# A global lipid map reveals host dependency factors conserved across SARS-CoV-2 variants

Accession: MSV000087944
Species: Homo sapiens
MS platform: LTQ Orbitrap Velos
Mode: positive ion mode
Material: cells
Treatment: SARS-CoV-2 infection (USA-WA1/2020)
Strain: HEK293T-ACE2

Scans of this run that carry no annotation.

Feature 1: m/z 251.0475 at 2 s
| m/z | rel. int. |
|---|---|
| 233.252 | 999 |
| 117.059 | 182 |
| 175.200 | 128 |
| 137.014 | 102 |
| 209.160 | 75 |
| 205.185 | 59 |
| 191.118 | 55 |
| 127.138 | 52 |
| 163.063 | 51 |
| 138.954 | 40 |

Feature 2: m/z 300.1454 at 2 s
| m/z | rel. int. |
|---|---|
| 282.193 | 999 |
| 283.200 | 824 |
| 241.255 | 429 |
| 272.176 | 269 |
| 265.194 | 203 |
| 258.949 | 201 |
| 165.048 | 201 |
| 254.255 | 177 |
| 240.069 | 169 |
| 186.044 | 139 |

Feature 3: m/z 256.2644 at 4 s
| m/z | rel. int. |
|---|---|
| 239.224 | 999 |
| 196.985 | 254 |
| 220.143 | 252 |
| 215.090 | 211 |
| 221.117 | 165 |
| 81.096 | 152 |
| 238.223 | 142 |
| 150.096 | 106 |
| 193.171 | 102 |
| 210.093 | 93 |

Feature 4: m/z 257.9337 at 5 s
| m/z | rel. int. |
|---|---|
| 257.933 | 999 |
| 198.900 | 621 |
| 242.277 | 425 |
| 147.052 | 374 |
| 167.973 | 320 |
| 126.021 | 318 |
| 94.130 | 300 |

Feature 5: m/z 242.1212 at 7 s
| m/z | rel. int. |
|---|---|
| 225.207 | 999 |
| 224.234 | 519 |
| 207.151 | 245 |
| 81.092 | 151 |
| 182.087 | 122 |
| 196.118 | 99 |
| 89.105 | 84 |
| 213.988 | 82 |
| 149.099 | 70 |
| 181.220 | 59 |

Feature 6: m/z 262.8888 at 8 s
| m/z | rel. int. |
|---|---|
| 262.889 | 999 |
| 164.931 | 159 |
| 94.114 | 49 |

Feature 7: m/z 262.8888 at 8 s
| m/z | rel. int. |
|---|---|
| 245.168 | 999 |
| 187.125 | 230 |
| 234.096 | 204 |
| 164.929 | 133 |
| 123.021 | 132 |
| 172.968 | 122 |
| 191.190 | 119 |
| 204.928 | 112 |
| 175.023 | 97 |
| 246.136 | 97 |

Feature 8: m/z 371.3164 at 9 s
| m/z | rel. int. |
|---|---|
| 259.153 | 999 |
| 147.013 | 478 |
| 241.046 | 473 |
| 129.065 | 413 |
| 158.974 | 125 |
| 111.097 | 92 |
| 315.179 | 85 |
| 233.097 | 53 |
| 265.315 | 53 |
| 184.984 | 45 |

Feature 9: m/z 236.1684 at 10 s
| m/z | rel. int. |
|---|---|
| 104.127 | 999 |
| 218.215 | 335 |
| 159.166 | 123 |
| 194.199 | 94 |
| 171.123 | 86 |
| 101.011 | 41 |
| 176.051 | 33 |
| 201.056 | 31 |
| 86.032 | 24 |
| 192.090 | 13 |

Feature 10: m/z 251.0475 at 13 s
| m/z | rel. int. |
|---|---|
| 233.258 | 999 |
| 117.132 | 517 |
| 215.239 | 483 |
| 205.221 | 377 |
| 209.020 | 279 |
| 193.123 | 245 |
| 195.194 | 165 |
| 175.161 | 132 |
| 153.122 | 130 |
| 210.892 | 111 |

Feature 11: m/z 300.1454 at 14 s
| m/z | rel. int. |
|---|---|
| 283.293 | 999 |
| 281.974 | 486 |
| 260.176 | 262 |
| 254.298 | 235 |
| 227.772 | 230 |
| 185.134 | 203 |
| 216.061 | 203 |
| 163.032 | 183 |
| 125.116 | 180 |
| 258.948 | 176 |

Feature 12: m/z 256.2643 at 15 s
| m/z | rel. int. |
|---|---|
| 238.164 | 999 |
| 196.030 | 503 |
| 194.101 | 328 |
| 214.148 | 321 |
| 197.071 | 319 |
| 228.198 | 268 |
| 221.270 | 192 |
| 174.165 | 175 |
| 144.088 | 135 |
| 239.223 | 103 |

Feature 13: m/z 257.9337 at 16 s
| m/z | rel. int. |
|---|---|
| 257.932 | 999 |
| 216.912 | 630 |
| 146.026 | 352 |
| 245.931 | 340 |
| 173.092 | 337 |
| 249.208 | 335 |

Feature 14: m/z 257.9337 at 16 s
| m/z | rel. int. |
|---|---|
| 241.208 | 999 |
| 197.997 | 729 |
| 215.794 | 544 |
| 172.975 | 507 |
| 240.233 | 503 |
| 217.106 | 497 |
| 200.027 | 470 |
| 147.159 | 413 |
| 239.253 | 344 |
| 199.046 | 338 |

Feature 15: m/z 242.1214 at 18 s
| m/z | rel. int. |
|---|---|
| 225.225 | 999 |
| 224.279 | 827 |
| 197.953 | 444 |
| 178.908 | 298 |
| 156.084 | 241 |
| 196.157 | 193 |
| 182.104 | 172 |
| 154.095 | 156 |
| 207.099 | 142 |
| 126.107 | 140 |

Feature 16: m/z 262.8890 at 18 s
| m/z | rel. int. |
|---|---|
| 262.889 | 999 |
| 164.930 | 105 |
| 164.920 | 93 |
| 133.070 | 57 |
| 146.991 | 55 |
| 137.134 | 52 |

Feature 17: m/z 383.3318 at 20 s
| m/z | rel. int. |
|---|---|
| 247.222 | 999 |
| 365.203 | 974 |
| 163.162 | 486 |
| 327.080 | 470 |
| 323.339 | 278 |
| 291.249 | 277 |
| 301.797 | 275 |
| 325.266 | 243 |
| 189.093 | 175 |
| 287.261 | 161 |

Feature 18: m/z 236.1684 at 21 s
| m/z | rel. int. |
|---|---|
| 104.139 | 999 |
| 218.197 | 221 |
| 171.092 | 208 |
| 158.973 | 51 |
| 208.237 | 30 |
| 195.050 | 28 |
| 56.007 | 23 |
| 123.032 | 23 |
| 196.014 | 19 |
| 57.074 | 12 |

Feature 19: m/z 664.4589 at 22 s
| m/z | rel. int. |
|---|---|
| 608.367 | 999 |
| 607.443 | 208 |
| 552.289 | 164 |
| 528.874 | 40 |
| 551.121 | 25 |
| 609.263 | 17 |
| 621.740 | 15 |

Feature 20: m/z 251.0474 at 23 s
| m/z | rel. int. |
|---|---|
| 233.104 | 999 |
| 193.161 | 454 |
| 141.040 | 263 |
| 195.206 | 238 |
| 117.097 | 206 |
| 191.078 | 204 |
| 204.217 | 204 |
| 123.012 | 166 |
| 233.845 | 161 |
| 147.059 | 148 |

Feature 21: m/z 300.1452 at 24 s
| m/z | rel. int. |
|---|---|
| 283.219 | 999 |
| 264.160 | 384 |
| 265.177 | 277 |
| 255.161 | 233 |
| 199.145 | 221 |
| 165.056 | 163 |
| 159.012 | 160 |
| 253.299 | 149 |
| 168.178 | 142 |
| 100.105 | 131 |

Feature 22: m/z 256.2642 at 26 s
| m/z | rel. int. |
|---|---|
| 239.204 | 999 |
| 238.167 | 749 |
| 211.006 | 186 |
| 198.133 | 183 |
| 150.177 | 178 |
| 162.071 | 175 |
| 214.173 | 170 |
| 202.115 | 163 |
| 221.023 | 157 |
| 229.132 | 115 |

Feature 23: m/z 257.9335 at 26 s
| m/z | rel. int. |
|---|---|
| 257.932 | 999 |
| 157.124 | 250 |
| 178.043 | 248 |
| 133.934 | 247 |
| 125.012 | 247 |
| 108.058 | 238 |
| 118.115 | 226 |

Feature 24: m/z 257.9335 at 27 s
| m/z | rel. int. |
|---|---|
| 240.176 | 999 |
| 241.182 | 476 |
| 201.167 | 356 |
| 200.053 | 279 |
| 198.050 | 255 |
| 239.247 | 217 |
| 123.150 | 217 |
| 223.165 | 138 |
| 221.251 | 135 |
| 212.252 | 131 |

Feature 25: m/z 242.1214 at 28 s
| m/z | rel. int. |
|---|---|
| 225.148 | 999 |
| 224.232 | 915 |
| 200.075 | 391 |
| 214.046 | 220 |
| 143.880 | 134 |
| 181.922 | 130 |
| 172.166 | 87 |
| 152.074 | 82 |
| 168.053 | 49 |
| 184.001 | 34 |

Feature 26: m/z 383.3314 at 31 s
| m/z | rel. int. |
|---|---|
| 247.171 | 999 |
| 163.068 | 613 |
| 327.088 | 560 |
| 291.157 | 544 |
| 365.082 | 462 |
| 325.191 | 384 |
| 161.104 | 186 |
| 323.002 | 162 |
| 148.978 | 157 |
| 287.245 | 150 |

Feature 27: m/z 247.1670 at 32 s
| m/z | rel. int. |
|---|---|
| 124.087 | 999 |
| 247.168 | 129 |
| 211.102 | 45 |
| 99.927 | 45 |
| 126.925 | 44 |
| 104.992 | 43 |
| 199.006 | 43 |
| 109.140 | 42 |

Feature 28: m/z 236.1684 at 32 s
| m/z | rel. int. |
|---|---|
| 104.079 | 999 |
| 218.256 | 236 |
| 171.195 | 169 |
| 159.014 | 61 |
| 194.995 | 49 |
| 175.954 | 45 |
| 218.945 | 38 |
| 111.060 | 34 |
| 208.166 | 32 |
| 143.099 | 26 |

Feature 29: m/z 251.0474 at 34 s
| m/z | rel. int. |
|---|---|
| 233.205 | 999 |
| 209.206 | 297 |
| 232.277 | 253 |
| 193.053 | 221 |
| 179.201 | 218 |
| 234.294 | 216 |
| 165.206 | 176 |
| 123.075 | 160 |
| 215.201 | 156 |
| 210.024 | 149 |

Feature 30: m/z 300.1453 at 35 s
| m/z | rel. int. |
|---|---|
| 283.170 | 999 |
| 282.202 | 995 |
| 254.297 | 330 |
| 264.203 | 184 |
| 151.027 | 183 |
| 241.920 | 159 |
| 159.030 | 125 |
| 124.021 | 111 |
| 172.162 | 110 |
| 206.002 | 102 |

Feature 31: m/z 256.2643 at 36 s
| m/z | rel. int. |
|---|---|
| 239.176 | 999 |
| 196.070 | 610 |
| 172.099 | 362 |
| 213.174 | 253 |
| 215.019 | 245 |
| 214.176 | 242 |
| 162.152 | 226 |
| 178.084 | 201 |
| 168.118 | 200 |
| 151.181 | 175 |

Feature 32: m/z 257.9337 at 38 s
| m/z | rel. int. |
|---|---|
| 257.934 | 999 |
| 239.031 | 415 |
| 243.276 | 389 |
| 211.860 | 387 |
| 242.277 | 359 |
| 117.895 | 346 |
| 166.108 | 308 |

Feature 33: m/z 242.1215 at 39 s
| m/z | rel. int. |
|---|---|
| 242.121 | 999 |
| 128.971 | 11 |
| 216.895 | 11 |
| 189.020 | 11 |
| 146.959 | 10 |
| 118.091 | 10 |
| 142.057 | 10 |
| 96.935 | 10 |

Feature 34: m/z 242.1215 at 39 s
| m/z | rel. int. |
|---|---|
| 224.229 | 999 |
| 225.114 | 364 |
| 181.885 | 295 |
| 83.034 | 264 |
| 117.999 | 183 |
| 206.126 | 160 |
| 180.050 | 87 |
| 200.873 | 61 |
| 88.075 | 57 |
| 157.012 | 43 |

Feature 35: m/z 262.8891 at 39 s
| m/z | rel. int. |
|---|---|
| 262.889 | 999 |
| 164.931 | 169 |
| 104.992 | 61 |
| 164.920 | 51 |
| 253.310 | 51 |
| 257.993 | 51 |
| 130.156 | 50 |

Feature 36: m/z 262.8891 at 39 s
| m/z | rel. int. |
|---|---|
| 245.213 | 999 |
| 164.915 | 153 |
| 132.117 | 150 |
| 163.166 | 95 |
| 246.273 | 92 |
| 133.108 | 81 |
| 151.185 | 70 |
| 105.026 | 69 |
| 144.075 | 68 |
| 222.154 | 62 |

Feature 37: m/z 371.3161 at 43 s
| m/z | rel. int. |
|---|---|
| 259.173 | 999 |
| 129.081 | 454 |
| 147.055 | 267 |
| 241.260 | 197 |
| 309.307 | 175 |
| 283.290 | 164 |
| 111.099 | 129 |
| 159.016 | 124 |
| 310.992 | 69 |
| 354.290 | 69 |

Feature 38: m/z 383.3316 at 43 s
| m/z | rel. int. |
|---|---|
| 383.331 | 999 |
| 327.077 | 104 |
| 247.242 | 86 |
| 96.918 | 36 |
| 342.783 | 32 |
| 145.146 | 32 |
| 243.967 | 31 |
| 201.071 | 29 |
| 113.931 | 29 |
| 192.769 | 28 |

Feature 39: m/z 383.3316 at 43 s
| m/z | rel. int. |
|---|---|
| 365.294 | 999 |
| 247.173 | 900 |
| 163.128 | 770 |
| 327.057 | 671 |
| 366.094 | 251 |
| 324.851 | 220 |
| 322.928 | 217 |
| 175.127 | 210 |
| 185.078 | 201 |
| 291.205 | 193 |

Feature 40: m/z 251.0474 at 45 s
| m/z | rel. int. |
|---|---|
| 233.130 | 999 |
| 117.147 | 245 |
| 234.153 | 186 |
| 175.133 | 153 |
| 191.130 | 103 |
| 207.192 | 100 |
| 222.127 | 94 |
| 111.139 | 85 |
| 96.970 | 83 |
| 156.984 | 82 |

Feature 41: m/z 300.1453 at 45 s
| m/z | rel. int. |
|---|---|
| 283.196 | 999 |
| 282.171 | 852 |
| 246.199 | 131 |
| 204.142 | 87 |
| 212.124 | 80 |
| 158.997 | 76 |
| 196.189 | 71 |
| 123.072 | 65 |
| 198.058 | 65 |
| 271.047 | 59 |

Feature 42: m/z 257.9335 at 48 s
| m/z | rel. int. |
|---|---|
| 217.179 | 999 |
| 240.197 | 701 |
| 198.168 | 495 |
| 142.186 | 370 |
| 239.212 | 272 |
| 168.122 | 244 |
| 144.159 | 227 |
| 199.120 | 206 |
| 172.875 | 160 |
| 216.214 | 153 |

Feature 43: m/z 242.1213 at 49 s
| m/z | rel. int. |
|---|---|
| 242.121 | 999 |
| 158.976 | 14 |
| 184.998 | 13 |
| 173.215 | 12 |
| 111.937 | 11 |

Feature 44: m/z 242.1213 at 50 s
| m/z | rel. int. |
|---|---|
| 225.154 | 999 |
| 200.936 | 350 |
| 178.107 | 333 |
| 149.032 | 248 |
| 185.217 | 207 |
| 182.175 | 205 |
| 154.095 | 163 |
| 135.022 | 105 |
| 156.165 | 64 |
| 214.185 | 59 |

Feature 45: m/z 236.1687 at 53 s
| m/z | rel. int. |
|---|---|
| 104.047 | 999 |
| 218.055 | 390 |
| 171.145 | 336 |
| 159.104 | 225 |
| 208.214 | 131 |
| 195.005 | 113 |
| 219.173 | 83 |
| 152.105 | 58 |
| 131.164 | 41 |
| 164.048 | 26 |

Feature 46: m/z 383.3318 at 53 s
| m/z | rel. int. |
|---|---|
| 247.211 | 999 |
| 327.135 | 483 |
| 365.236 | 334 |
| 291.300 | 313 |
| 323.043 | 277 |
| 163.207 | 194 |
| 213.233 | 128 |
| 239.246 | 103 |
| 261.256 | 96 |
| 341.207 | 89 |

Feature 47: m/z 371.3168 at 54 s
| m/z | rel. int. |
|---|---|
| 259.133 | 999 |
| 128.995 | 492 |
| 241.173 | 456 |
| 309.212 | 203 |
| 147.098 | 168 |
| 158.931 | 127 |
| 353.354 | 84 |
| 111.140 | 73 |
| 355.198 | 66 |
| 265.324 | 52 |

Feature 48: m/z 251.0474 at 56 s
| m/z | rel. int. |
|---|---|
| 233.092 | 999 |
| 234.125 | 361 |
| 209.172 | 206 |
| 117.110 | 201 |
| 204.185 | 170 |
| 215.274 | 151 |
| 193.029 | 142 |
| 205.120 | 137 |
| 137.099 | 134 |
| 154.964 | 130 |

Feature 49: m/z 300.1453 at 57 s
| m/z | rel. int. |
|---|---|
| 283.189 | 999 |
| 282.179 | 606 |
| 254.311 | 275 |
| 241.149 | 250 |
| 265.148 | 131 |
| 159.056 | 104 |
| 258.173 | 84 |
| 125.139 | 79 |
| 259.059 | 75 |
| 212.208 | 49 |

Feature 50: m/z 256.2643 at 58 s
| m/z | rel. int. |
|---|---|
| 239.161 | 999 |
| 238.151 | 504 |
| 162.190 | 297 |
| 200.066 | 292 |
| 224.251 | 228 |
| 194.031 | 194 |
| 198.135 | 143 |
| 239.858 | 126 |
| 100.055 | 112 |
| 179.149 | 110 |

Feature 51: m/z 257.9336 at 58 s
| m/z | rel. int. |
|---|---|
| 257.932 | 999 |
| 96.878 | 647 |
| 174.133 | 491 |
| 166.841 | 452 |
| 119.014 | 440 |
| 200.844 | 435 |
| 151.979 | 426 |
| 190.204 | 416 |

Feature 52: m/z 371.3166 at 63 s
| m/z | rel. int. |
|---|---|
| 259.209 | 999 |
| 147.034 | 308 |
| 158.869 | 308 |
| 241.055 | 241 |
| 129.040 | 236 |
| 353.221 | 221 |
| 111.049 | 175 |
| 309.207 | 138 |
| 315.206 | 123 |
| 265.303 | 84 |

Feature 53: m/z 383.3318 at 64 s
| m/z | rel. int. |
|---|---|
| 247.149 | 999 |
| 327.185 | 635 |
| 365.406 | 486 |
| 291.121 | 234 |
| 341.236 | 173 |
| 145.130 | 143 |
| 261.240 | 133 |
| 239.061 | 131 |
| 284.892 | 109 |
| 165.132 | 108 |

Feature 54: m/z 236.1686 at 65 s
| m/z | rel. int. |
|---|---|
| 104.125 | 999 |
| 218.112 | 358 |
| 194.979 | 179 |
| 159.043 | 151 |
| 171.086 | 135 |
| 219.044 | 81 |
| 190.150 | 44 |
| 118.096 | 30 |
| 176.080 | 23 |
| 177.072 | 17 |

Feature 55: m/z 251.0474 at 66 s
| m/z | rel. int. |
|---|---|
| 233.099 | 999 |
| 193.013 | 215 |
| 144.923 | 155 |
| 137.154 | 151 |
| 191.174 | 133 |
| 209.161 | 111 |
| 175.047 | 87 |
| 111.058 | 74 |
| 127.111 | 71 |
| 215.057 | 58 |

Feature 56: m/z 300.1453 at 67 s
| m/z | rel. int. |
|---|---|
| 283.202 | 999 |
| 282.229 | 527 |
| 271.140 | 154 |
| 178.153 | 145 |
| 240.908 | 123 |
| 254.255 | 119 |
| 244.249 | 110 |
| 100.129 | 108 |
| 263.909 | 103 |
| 212.185 | 92 |

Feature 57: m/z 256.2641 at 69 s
| m/z | rel. int. |
|---|---|
| 238.222 | 999 |
| 195.976 | 425 |
| 239.097 | 373 |
| 136.099 | 264 |
| 221.196 | 166 |
| 214.935 | 140 |
| 197.160 | 133 |
| 161.947 | 121 |
| 194.008 | 106 |
| 172.162 | 104 |

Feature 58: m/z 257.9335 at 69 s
| m/z | rel. int. |
|---|---|
| 257.934 | 999 |
| 149.013 | 521 |
| 156.043 | 453 |
| 95.882 | 436 |
| 219.902 | 412 |
| 120.055 | 395 |
| 152.076 | 395 |
| 166.837 | 386 |
| 168.122 | 375 |
| 205.862 | 373 |

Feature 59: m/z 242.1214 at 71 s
| m/z | rel. int. |
|---|---|
| 242.121 | 999 |
| 234.773 | 13 |
| 178.920 | 12 |
| 202.209 | 11 |
| 139.008 | 11 |

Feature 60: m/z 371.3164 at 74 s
| m/z | rel. int. |
|---|---|
| 259.117 | 999 |
| 128.959 | 406 |
| 241.070 | 240 |
| 146.934 | 236 |
| 353.404 | 131 |
| 265.206 | 129 |
| 158.982 | 123 |
| 283.298 | 101 |
| 111.075 | 94 |
| 309.305 | 91 |

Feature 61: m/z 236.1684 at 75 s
| m/z | rel. int. |
|---|---|
| 104.038 | 999 |
| 218.169 | 229 |
| 194.904 | 175 |
| 117.998 | 107 |
| 159.079 | 62 |
| 192.174 | 56 |
| 218.914 | 55 |
| 119.079 | 30 |
| 132.031 | 11 |

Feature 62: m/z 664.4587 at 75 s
| m/z | rel. int. |
|---|---|
| 608.369 | 999 |
| 607.356 | 210 |
| 552.362 | 180 |
| 551.308 | 64 |
| 573.170 | 29 |
| 609.256 | 12 |

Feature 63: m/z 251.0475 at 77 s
| m/z | rel. int. |
|---|---|
| 233.202 | 999 |
| 215.188 | 308 |
| 209.964 | 198 |
| 162.025 | 165 |
| 234.089 | 118 |
| 209.232 | 103 |
| 137.169 | 99 |
| 195.183 | 94 |
| 192.943 | 93 |
| 85.119 | 92 |

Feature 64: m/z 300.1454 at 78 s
| m/z | rel. int. |
|---|---|
| 283.244 | 999 |
| 282.291 | 930 |
| 272.278 | 288 |
| 258.168 | 176 |
| 124.071 | 164 |
| 159.014 | 138 |
| 125.058 | 88 |
| 265.213 | 78 |
| 242.156 | 75 |
| 231.180 | 74 |

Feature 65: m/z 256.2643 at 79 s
| m/z | rel. int. |
|---|---|
| 239.169 | 999 |
| 195.977 | 753 |
| 238.236 | 576 |
| 214.095 | 295 |
| 178.225 | 225 |
| 152.166 | 197 |
| 214.837 | 162 |
| 241.212 | 159 |
| 228.945 | 141 |
| 197.168 | 135 |

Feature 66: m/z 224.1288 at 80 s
| m/z | rel. int. |
|---|---|
| 206.093 | 999 |
| 189.214 | 430 |
| 207.224 | 290 |
| 165.119 | 283 |
| 182.154 | 200 |
| 208.187 | 99 |
| 168.132 | 88 |
| 180.151 | 54 |

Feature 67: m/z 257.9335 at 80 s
| m/z | rel. int. |
|---|---|
| 257.934 | 999 |
| 231.176 | 338 |
| 226.222 | 325 |

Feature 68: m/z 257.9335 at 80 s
| m/z | rel. int. |
|---|---|
| 240.234 | 999 |
| 241.112 | 927 |
| 215.924 | 294 |
| 213.165 | 238 |
| 139.989 | 187 |
| 187.075 | 168 |
| 142.051 | 161 |
| 220.094 | 147 |
| 123.120 | 122 |
| 181.189 | 111 |

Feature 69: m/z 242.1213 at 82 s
| m/z | rel. int. |
|---|---|
| 242.121 | 999 |
| 92.978 | 14 |
| 225.252 | 13 |

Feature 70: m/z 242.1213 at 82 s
| m/z | rel. int. |
|---|---|
| 225.124 | 999 |
| 157.028 | 341 |
| 224.184 | 302 |
| 200.980 | 272 |
| 199.094 | 240 |
| 155.096 | 174 |
| 184.194 | 162 |
| 154.089 | 160 |
| 183.080 | 128 |
| 182.094 | 114 |

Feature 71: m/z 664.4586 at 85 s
| m/z | rel. int. |
|---|---|
| 608.419 | 999 |
| 607.517 | 243 |
| 552.303 | 168 |
| 551.259 | 65 |
| 553.571 | 14 |
| 528.789 | 13 |
| 557.484 | 12 |
| 496.056 | 11 |
| 609.602 | 11 |
| 637.848 | 10 |

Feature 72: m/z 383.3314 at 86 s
| m/z | rel. int. |
|---|---|
| 383.332 | 999 |
| 327.079 | 124 |
| 247.242 | 111 |
| 339.734 | 31 |
| 156.967 | 30 |
| 336.939 | 28 |
| 116.089 | 27 |
| 378.270 | 26 |
| 200.015 | 26 |
| 347.153 | 26 |

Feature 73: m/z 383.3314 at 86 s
| m/z | rel. int. |
|---|---|
| 247.236 | 999 |
| 365.392 | 569 |
| 327.188 | 409 |
| 291.362 | 287 |
| 323.260 | 210 |
| 163.185 | 209 |
| 366.394 | 179 |
| 325.281 | 125 |
| 299.340 | 107 |
| 361.353 | 81 |

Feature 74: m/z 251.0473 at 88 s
| m/z | rel. int. |
|---|---|
| 233.161 | 999 |
| 215.181 | 469 |
| 234.156 | 335 |
| 194.983 | 307 |
| 117.128 | 295 |
| 149.056 | 164 |
| 159.014 | 138 |
| 193.088 | 121 |
| 95.101 | 114 |
| 191.130 | 113 |

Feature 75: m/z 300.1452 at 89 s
| m/z | rel. int. |
|---|---|
| 283.227 | 999 |
| 282.145 | 657 |
| 241.924 | 178 |
| 243.241 | 173 |
| 272.126 | 154 |
| 168.100 | 113 |
| 135.996 | 85 |
| 226.245 | 77 |
| 255.079 | 67 |
| 125.079 | 60 |

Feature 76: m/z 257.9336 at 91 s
| m/z | rel. int. |
|---|---|
| 240.279 | 999 |
| 241.252 | 764 |
| 196.856 | 424 |
| 173.062 | 358 |
| 155.038 | 350 |
| 184.980 | 315 |
| 163.835 | 302 |
| 200.083 | 296 |
| 216.916 | 271 |
| 198.158 | 231 |

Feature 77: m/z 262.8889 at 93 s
| m/z | rel. int. |
|---|---|
| 245.246 | 999 |
| 164.976 | 252 |
| 203.038 | 212 |
| 175.227 | 199 |
| 119.122 | 133 |
| 147.140 | 124 |
| 109.005 | 118 |
| 224.984 | 114 |
| 217.083 | 102 |
| 181.093 | 97 |

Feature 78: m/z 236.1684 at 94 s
| m/z | rel. int. |
|---|---|
| 104.099 | 999 |
| 218.146 | 212 |
| 171.058 | 151 |
| 194.994 | 151 |
| 194.009 | 142 |
| 219.117 | 66 |
| 119.135 | 55 |
| 166.185 | 44 |
| 118.137 | 38 |
| 152.167 | 32 |

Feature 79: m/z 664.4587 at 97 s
| m/z | rel. int. |
|---|---|
| 608.353 | 999 |
| 607.549 | 243 |
| 552.440 | 142 |
| 608.978 | 118 |
| 551.413 | 86 |
| 527.959 | 21 |
| 647.363 | 13 |
| 529.300 | 12 |
| 604.101 | 11 |

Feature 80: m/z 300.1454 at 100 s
| m/z | rel. int. |
|---|---|
| 283.300 | 999 |
| 282.340 | 621 |
| 264.076 | 239 |
| 240.932 | 218 |
| 159.000 | 196 |
| 265.164 | 184 |
| 247.251 | 145 |
| 225.202 | 124 |
| 254.243 | 85 |
| 165.111 | 67 |

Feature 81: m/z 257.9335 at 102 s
| m/z | rel. int. |
|---|---|
| 257.935 | 999 |
| 173.219 | 309 |
| 221.093 | 288 |
| 199.852 | 273 |
| 125.945 | 271 |
| 95.895 | 266 |

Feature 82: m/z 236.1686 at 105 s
| m/z | rel. int. |
|---|---|
| 104.142 | 999 |
| 171.131 | 375 |
| 218.162 | 186 |
| 158.953 | 139 |
| 219.238 | 80 |
| 180.195 | 60 |
| 118.093 | 59 |
| 191.217 | 29 |
| 194.099 | 22 |
| 170.183 | 21 |

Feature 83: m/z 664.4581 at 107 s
| m/z | rel. int. |
|---|---|
| 608.404 | 999 |
| 607.493 | 179 |
| 552.339 | 166 |
| 551.251 | 27 |
| 646.705 | 21 |
| 647.413 | 11 |

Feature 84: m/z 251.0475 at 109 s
| m/z | rel. int. |
|---|---|
| 233.184 | 999 |
| 193.083 | 622 |
| 207.146 | 307 |
| 182.130 | 233 |
| 159.027 | 218 |
| 205.189 | 178 |
| 209.948 | 160 |
| 167.173 | 157 |
| 154.851 | 136 |
| 174.090 | 135 |

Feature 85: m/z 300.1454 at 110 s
| m/z | rel. int. |
|---|---|
| 283.274 | 999 |
| 282.289 | 739 |
| 240.986 | 180 |
| 259.836 | 169 |
| 256.130 | 107 |
| 202.053 | 103 |
| 124.069 | 64 |
| 240.142 | 63 |
| 158.118 | 61 |
| 168.013 | 57 |

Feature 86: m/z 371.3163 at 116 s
| m/z | rel. int. |
|---|---|
| 259.207 | 999 |
| 128.993 | 356 |
| 241.078 | 306 |
| 147.026 | 202 |
| 158.945 | 188 |
| 353.172 | 126 |
| 111.058 | 121 |
| 309.333 | 112 |
| 310.804 | 97 |
| 354.205 | 97 |

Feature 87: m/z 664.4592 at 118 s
| m/z | rel. int. |
|---|---|
| 608.308 | 999 |
| 607.359 | 176 |
| 552.326 | 121 |
| 551.179 | 30 |
| 609.269 | 12 |
| 625.773 | 11 |
| 496.223 | 10 |

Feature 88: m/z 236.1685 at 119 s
| m/z | rel. int. |
|---|---|
| 104.086 | 999 |
| 218.164 | 259 |
| 171.197 | 157 |
| 158.962 | 150 |
| 158.069 | 85 |
| 118.103 | 55 |
| 217.078 | 53 |
| 170.105 | 52 |
| 195.085 | 48 |
| 219.077 | 47 |

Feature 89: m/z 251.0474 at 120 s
| m/z | rel. int. |
|---|---|
| 233.107 | 999 |
| 205.169 | 332 |
| 215.232 | 331 |
| 209.770 | 280 |
| 192.961 | 244 |
| 174.864 | 174 |
| 233.824 | 167 |
| 117.025 | 153 |
| 178.069 | 123 |
| 141.173 | 101 |

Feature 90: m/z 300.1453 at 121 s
| m/z | rel. int. |
|---|---|
| 283.189 | 999 |
| 282.287 | 560 |
| 265.201 | 98 |
| 212.128 | 97 |
| 264.218 | 88 |
| 243.179 | 81 |
| 241.044 | 75 |
| 241.986 | 72 |
| 244.181 | 55 |
| 213.262 | 37 |

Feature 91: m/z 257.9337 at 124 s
| m/z | rel. int. |
|---|---|
| 241.143 | 999 |
| 199.979 | 421 |
| 240.107 | 407 |
| 198.115 | 340 |
| 189.139 | 203 |
| 176.110 | 191 |
| 223.259 | 141 |
| 217.026 | 107 |
| 95.118 | 90 |
| 113.027 | 80 |

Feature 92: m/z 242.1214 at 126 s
| m/z | rel. int. |
|---|---|
| 224.238 | 999 |
| 225.201 | 731 |
| 182.126 | 276 |
| 206.237 | 263 |
| 186.204 | 213 |
| 199.229 | 200 |
| 210.213 | 146 |
| 138.033 | 129 |
| 214.266 | 100 |
| 129.093 | 84 |

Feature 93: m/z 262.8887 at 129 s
| m/z | rel. int. |
|---|---|
| 245.127 | 999 |
| 165.197 | 333 |
| 202.890 | 221 |
| 132.091 | 203 |
| 235.141 | 113 |
| 220.119 | 103 |
| 149.089 | 102 |
| 219.132 | 102 |
| 119.100 | 99 |
| 137.001 | 95 |

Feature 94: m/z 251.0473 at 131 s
| m/z | rel. int. |
|---|---|
| 233.130 | 999 |
| 205.159 | 393 |
| 195.081 | 310 |
| 215.096 | 297 |
| 174.991 | 225 |
| 187.045 | 180 |
| 153.089 | 173 |
| 191.091 | 143 |
| 173.149 | 125 |
| 151.094 | 118 |

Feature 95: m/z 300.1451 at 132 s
| m/z | rel. int. |
|---|---|
| 282.156 | 999 |
| 283.211 | 544 |
| 240.084 | 203 |
| 242.049 | 194 |
| 236.095 | 148 |
| 225.250 | 109 |
| 268.126 | 100 |
| 272.180 | 92 |
| 265.158 | 86 |
| 218.042 | 80 |

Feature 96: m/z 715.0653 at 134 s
| m/z | rel. int. |
|---|---|
| 697.671 | 999 |
| 633.019 | 200 |
| 654.894 | 194 |
| 680.446 | 155 |
| 688.894 | 127 |
| 631.216 | 127 |
| 698.466 | 123 |
| 389.906 | 103 |
| 662.797 | 77 |
| 235.164 | 71 |

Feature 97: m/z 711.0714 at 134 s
| m/z | rel. int. |
|---|---|
| 694.366 | 999 |
| 693.494 | 548 |
| 561.430 | 124 |
| 692.284 | 77 |
| 675.382 | 63 |
| 684.692 | 57 |
| 437.296 | 57 |
| 540.207 | 49 |
| 679.418 | 49 |
| 649.043 | 49 |

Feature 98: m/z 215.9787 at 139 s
| m/z | rel. int. |
|---|---|
| 184.068 | 999 |
| 198.140 | 595 |
| 188.088 | 172 |
| 156.135 | 119 |
| 199.132 | 106 |
| 170.142 | 81 |
| 158.030 | 28 |
| 181.146 | 27 |
| 197.113 | 26 |
| 180.158 | 20 |

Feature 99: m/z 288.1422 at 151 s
| m/z | rel. int. |
|---|---|
| 270.081 | 999 |
| 182.039 | 648 |
| 226.110 | 571 |
| 230.130 | 316 |
| 200.046 | 215 |
| 148.115 | 173 |
| 227.196 | 164 |
| 228.023 | 142 |
| 243.169 | 140 |
| 269.283 | 131 |

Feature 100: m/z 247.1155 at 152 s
| m/z | rel. int. |
|---|---|
| 124.022 | 999 |
| 215.037 | 848 |
| 229.139 | 587 |
| 189.166 | 226 |
| 142.964 | 224 |
| 105.144 | 167 |
| 230.220 | 163 |
| 141.124 | 148 |
| 149.075 | 130 |
| 185.205 | 123 |

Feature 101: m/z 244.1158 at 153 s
| m/z | rel. int. |
|---|---|
| 226.167 | 999 |
| 143.158 | 345 |
| 212.143 | 263 |
| 162.088 | 231 |
| 217.076 | 95 |
| 227.143 | 75 |
| 173.194 | 70 |
| 215.256 | 53 |
| 187.196 | 49 |
| 100.137 | 40 |

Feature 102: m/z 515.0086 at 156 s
| m/z | rel. int. |
|---|---|
| 186.996 | 999 |
| 268.999 | 538 |
| 104.992 | 308 |

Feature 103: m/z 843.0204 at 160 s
| m/z | rel. int. |
|---|---|
| 678.864 | 999 |
| 760.808 | 377 |
| 514.899 | 300 |
| 596.822 | 98 |
| 677.392 | 71 |
| 432.875 | 33 |
| 759.511 | 28 |
| 513.784 | 23 |
| 758.721 | 14 |
| 679.764 | 11 |

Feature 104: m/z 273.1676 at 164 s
| m/z | rel. int. |
|---|---|
| 255.237 | 999 |
| 207.227 | 771 |
| 128.011 | 583 |
| 184.966 | 526 |
| 173.078 | 468 |
| 201.141 | 468 |
| 245.301 | 414 |
| 183.945 | 412 |
| 189.011 | 332 |
| 167.133 | 316 |

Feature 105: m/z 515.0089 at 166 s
| m/z | rel. int. |
|---|---|
| 186.996 | 999 |
| 268.999 | 535 |
| 104.992 | 314 |

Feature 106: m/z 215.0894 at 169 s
| m/z | rel. int. |
|---|---|
| 215.090 | 999 |
| 215.126 | 131 |

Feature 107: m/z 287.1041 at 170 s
| m/z | rel. int. |
|---|---|
| 269.251 | 999 |
| 182.094 | 826 |
| 255.159 | 632 |
| 205.041 | 567 |
| 156.112 | 362 |
| 181.075 | 348 |
| 226.959 | 342 |
| 188.110 | 314 |
| 228.111 | 227 |
| 199.991 | 199 |

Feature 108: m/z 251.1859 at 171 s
| m/z | rel. int. |
|---|---|
| 128.954 | 999 |
| 117.091 | 444 |
| 153.070 | 67 |
| 233.035 | 66 |
| 175.133 | 62 |
| 193.084 | 53 |
| 95.049 | 47 |
| 219.049 | 18 |
| 240.732 | 15 |
| 99.080 | 15 |

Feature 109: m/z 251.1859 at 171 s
| m/z | rel. int. |
|---|---|
| 117.021 | 999 |
| 175.082 | 594 |
| 59.058 | 401 |
| 233.092 | 269 |
| 193.098 | 150 |
| 134.999 | 98 |
| 128.861 | 48 |
| 115.102 | 35 |
| 99.026 | 19 |
| 57.056 | 16 |

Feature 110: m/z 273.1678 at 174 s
| m/z | rel. int. |
|---|---|
| 255.227 | 999 |
| 128.055 | 672 |
| 207.210 | 633 |
| 185.040 | 618 |
| 145.190 | 262 |
| 227.222 | 257 |
| 166.981 | 241 |
| 241.093 | 214 |
| 214.938 | 193 |
| 237.235 | 180 |

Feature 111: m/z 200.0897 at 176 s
| m/z | rel. int. |
|---|---|
| 183.123 | 999 |
| 171.041 | 389 |
| 182.154 | 386 |
| 165.077 | 197 |
| 139.155 | 141 |
| 138.114 | 115 |
| 147.109 | 90 |
| 158.160 | 63 |
| 172.201 | 54 |
| 118.084 | 53 |

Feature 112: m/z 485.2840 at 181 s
| m/z | rel. int. |
|---|---|
| 254.128 | 999 |
| 468.276 | 516 |
| 349.199 | 397 |
| 467.448 | 292 |
| 453.422 | 199 |
| 425.148 | 187 |
| 371.215 | 174 |
| 379.162 | 161 |
| 400.910 | 129 |
| 441.940 | 120 |

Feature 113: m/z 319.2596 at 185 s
| m/z | rel. int. |
|---|---|
| 301.176 | 999 |
| 273.164 | 493 |
| 283.161 | 214 |
| 213.056 | 194 |
| 88.036 | 161 |
| 225.071 | 149 |
| 261.103 | 138 |
| 302.097 | 136 |
| 255.119 | 134 |
| 232.179 | 93 |

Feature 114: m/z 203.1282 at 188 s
| m/z | rel. int. |
|---|---|
| 169.170 | 999 |
| 143.009 | 293 |
| 185.093 | 245 |
| 145.049 | 114 |
| 175.137 | 81 |
| 150.059 | 45 |
| 142.101 | 31 |
| 128.141 | 29 |
| 141.021 | 27 |
| 171.182 | 23 |

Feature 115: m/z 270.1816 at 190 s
| m/z | rel. int. |
|---|---|
| 200.061 | 999 |
| 188.060 | 288 |
| 167.968 | 240 |
| 252.064 | 70 |
| 253.210 | 16 |
| 156.031 | 12 |
| 238.169 | 11 |

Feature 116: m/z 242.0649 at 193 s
| m/z | rel. int. |
|---|---|
| 154.012 | 999 |
| 152.017 | 93 |
| 153.020 | 70 |
| 100.112 | 41 |
| 123.117 | 37 |
| 224.063 | 34 |
| 163.135 | 28 |
| 165.968 | 27 |
| 200.893 | 26 |
| 90.031 | 25 |

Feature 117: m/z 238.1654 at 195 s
| m/z | rel. int. |
|---|---|
| 75.028 | 999 |
| 103.121 | 593 |
| 221.244 | 346 |
| 220.092 | 244 |
| 87.961 | 213 |
| 163.100 | 195 |
| 178.087 | 184 |
| 152.121 | 160 |
| 89.062 | 126 |
| 206.192 | 118 |

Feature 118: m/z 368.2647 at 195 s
| m/z | rel. int. |
|---|---|
| 101.060 | 999 |
| 155.915 | 277 |
| 265.208 | 274 |
| 337.349 | 269 |
| 332.731 | 262 |
| 281.869 | 256 |
| 159.948 | 253 |
| 304.060 | 252 |
| 301.837 | 252 |
| 168.812 | 240 |
